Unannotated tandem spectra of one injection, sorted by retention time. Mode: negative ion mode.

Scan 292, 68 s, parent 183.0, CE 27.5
m/z: 164.9; Int: 100

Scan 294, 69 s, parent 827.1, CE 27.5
m/z: 341.0; Int: 14
m/z: 383.2; Int: 6
m/z: 443.0; Int: 10
m/z: 485.2; Int: 6
m/z: 503.0; Int: 59
m/z: 587.1; Int: 13
m/z: 665.0; Int: 100
m/z: 707.3; Int: 12
m/z: 749.0; Int: 39
m/z: 767.1; Int: 19

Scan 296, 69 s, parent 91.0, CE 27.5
m/z: 59.0; Int: 6
m/z: 71.0; Int: 8
m/z: 89.0; Int: 3
m/z: 90.9; Int: 100

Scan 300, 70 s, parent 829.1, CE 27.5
m/z: 323.1; Int: 46
m/z: 502.9; Int: 52
m/z: 504.0; Int: 22
m/z: 586.9; Int: 27
m/z: 588.1; Int: 14
m/z: 665.1; Int: 100
m/z: 666.2; Int: 55
m/z: 749.1; Int: 26
m/z: 750.1; Int: 20
m/z: 767.1; Int: 18

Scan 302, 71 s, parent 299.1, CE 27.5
m/z: 166.9; Int: 100

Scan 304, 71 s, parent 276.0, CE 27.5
m/z: 100.9; Int: 36
m/z: 113.9; Int: 29
m/z: 124.0; Int: 4
m/z: 156.0; Int: 6
m/z: 161.0; Int: 73
m/z: 186.0; Int: 100
m/z: 216.0; Int: 13
m/z: 258.1; Int: 15

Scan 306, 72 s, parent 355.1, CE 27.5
m/z: 293.2; Int: 49
m/z: 311.1; Int: 100
m/z: 337.1; Int: 3

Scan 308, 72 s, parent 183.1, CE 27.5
m/z: 139.1; Int: 4
m/z: 165.0; Int: 100

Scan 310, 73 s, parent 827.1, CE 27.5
m/z: 341.0; Int: 14
m/z: 443.0; Int: 7
m/z: 503.0; Int: 59
m/z: 545.3; Int: 8
m/z: 587.1; Int: 16
m/z: 605.0; Int: 9
m/z: 665.1; Int: 100
m/z: 707.4; Int: 14
m/z: 749.1; Int: 31
m/z: 766.9; Int: 23

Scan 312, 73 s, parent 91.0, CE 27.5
m/z: 59.0; Int: 7
m/z: 70.9; Int: 9
m/z: 88.9; Int: 4
m/z: 90.9; Int: 100

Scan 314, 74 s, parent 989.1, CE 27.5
m/z: 323.2; Int: 22
m/z: 502.9; Int: 13
m/z: 587.1; Int: 14
m/z: 664.9; Int: 40
m/z: 707.3; Int: 17
m/z: 749.2; Int: 15
m/z: 767.1; Int: 11
m/z: 827.0; Int: 100
m/z: 869.3; Int: 10
m/z: 911.1; Int: 9

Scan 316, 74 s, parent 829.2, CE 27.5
m/z: 341.0; Int: 16
m/z: 503.0; Int: 50
m/z: 504.0; Int: 44
m/z: 587.0; Int: 12
m/z: 665.0; Int: 93
m/z: 666.1; Int: 100
m/z: 749.0; Int: 15
m/z: 750.0; Int: 33
m/z: 767.0; Int: 14
m/z: 768.1; Int: 22

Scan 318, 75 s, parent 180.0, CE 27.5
m/z: 93.0; Int: 10
m/z: 119.0; Int: 12
m/z: 136.0; Int: 12
m/z: 163.0; Int: 100
m/z: 180.0; Int: 35

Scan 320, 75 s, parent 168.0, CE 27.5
m/z: 124.0; Int: 100
m/z: 148.0; Int: 63
m/z: 168.2; Int: 4

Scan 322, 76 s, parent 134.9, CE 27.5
m/z: 92.1; Int: 3
m/z: 134.9; Int: 100

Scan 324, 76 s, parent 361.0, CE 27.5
m/z: 180.1; Int: 100

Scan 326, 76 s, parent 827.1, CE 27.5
m/z: 383.2; Int: 15
m/z: 442.8; Int: 13
m/z: 485.2; Int: 20
m/z: 503.0; Int: 67
m/z: 545.1; Int: 11
m/z: 587.2; Int: 16
m/z: 665.0; Int: 100
m/z: 749.2; Int: 76
m/z: 766.9; Int: 19
m/z: 809.1; Int: 21

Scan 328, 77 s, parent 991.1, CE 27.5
m/z: 485.2; Int: 51
m/z: 486.2; Int: 49
m/z: 606.2; Int: 16
m/z: 665.1; Int: 28
m/z: 666.1; Int: 52
m/z: 750.1; Int: 19
m/z: 827.2; Int: 36
m/z: 828.1; Int: 100
m/z: 870.3; Int: 13
m/z: 912.2; Int: 34

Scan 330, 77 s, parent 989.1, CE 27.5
m/z: 485.1; Int: 74
m/z: 605.0; Int: 23
m/z: 665.1; Int: 65
m/z: 707.2; Int: 8
m/z: 749.1; Int: 26
m/z: 767.0; Int: 9
m/z: 827.1; Int: 100
m/z: 869.2; Int: 8
m/z: 911.2; Int: 21
m/z: 929.0; Int: 9

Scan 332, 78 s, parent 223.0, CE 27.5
m/z: 205.2; Int: 28
m/z: 206.0; Int: 100

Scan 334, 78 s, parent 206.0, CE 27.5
m/z: 108.1; Int: 7
m/z: 162.0; Int: 100
m/z: 187.9; Int: 67

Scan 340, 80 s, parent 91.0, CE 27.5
m/z: 59.0; Int: 7
m/z: 71.0; Int: 9
m/z: 89.0; Int: 4
m/z: 90.9; Int: 100

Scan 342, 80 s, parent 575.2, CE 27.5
m/z: 243.1; Int: 9
m/z: 485.1; Int: 20
m/z: 494.0; Int: 58
m/z: 500.6; Int: 10
m/z: 515.3; Int: 92
m/z: 532.2; Int: 9
m/z: 536.1; Int: 97
m/z: 545.1; Int: 100
m/z: 557.1; Int: 24
m/z: 566.4; Int: 10

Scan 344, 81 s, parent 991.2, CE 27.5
m/z: 503.1; Int: 22
m/z: 606.0; Int: 17
m/z: 665.0; Int: 68
m/z: 666.0; Int: 81
m/z: 749.0; Int: 17
m/z: 750.1; Int: 26
m/z: 768.0; Int: 18
m/z: 827.0; Int: 49
m/z: 828.1; Int: 100
m/z: 912.2; Int: 38

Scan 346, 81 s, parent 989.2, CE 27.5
m/z: 503.2; Int: 23
m/z: 545.2; Int: 13
m/z: 604.9; Int: 18
m/z: 665.1; Int: 100
m/z: 707.1; Int: 11
m/z: 749.1; Int: 31
m/z: 766.9; Int: 13
m/z: 827.0; Int: 92
m/z: 911.1; Int: 33
m/z: 971.2; Int: 11

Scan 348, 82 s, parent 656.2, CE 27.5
m/z: 500.1; Int: 5
m/z: 536.1; Int: 19
m/z: 546.0; Int: 7
m/z: 575.1; Int: 44
m/z: 596.3; Int: 50
m/z: 617.3; Int: 100
m/z: 624.1; Int: 5
m/z: 626.1; Int: 88
m/z: 626.8; Int: 5
m/z: 638.3; Int: 7

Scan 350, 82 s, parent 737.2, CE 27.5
m/z: 575.2; Int: 13
m/z: 596.1; Int: 7
m/z: 617.2; Int: 16
m/z: 626.1; Int: 13
m/z: 656.2; Int: 100
m/z: 657.3; Int: 6
m/z: 677.3; Int: 96
m/z: 677.9; Int: 6
m/z: 698.1; Int: 96
m/z: 707.3; Int: 68

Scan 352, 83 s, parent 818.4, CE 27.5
m/z: 485.2; Int: 5
m/z: 626.1; Int: 5
m/z: 656.1; Int: 20
m/z: 677.2; Int: 33
m/z: 698.2; Int: 20
m/z: 707.2; Int: 18
m/z: 737.1; Int: 100
m/z: 758.4; Int: 60
m/z: 779.2; Int: 68
m/z: 788.2; Int: 35

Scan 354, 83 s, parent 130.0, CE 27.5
m/z: 130.0; Int: 100

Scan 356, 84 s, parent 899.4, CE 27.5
m/z: 647.3; Int: 7
m/z: 737.2; Int: 46
m/z: 758.3; Int: 27
m/z: 779.2; Int: 25
m/z: 788.2; Int: 9
m/z: 818.3; Int: 100
m/z: 827.0; Int: 7
m/z: 839.3; Int: 49
m/z: 860.3; Int: 77
m/z: 869.2; Int: 34

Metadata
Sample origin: Rattus norvegicus
Mass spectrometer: Thermo Q Exactive Orbitrap
Method: negative mode, reversed phase C18-PFP
Material: brain tissue
Sample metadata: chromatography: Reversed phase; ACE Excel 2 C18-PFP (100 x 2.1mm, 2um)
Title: Cocaine administration and withdrawal
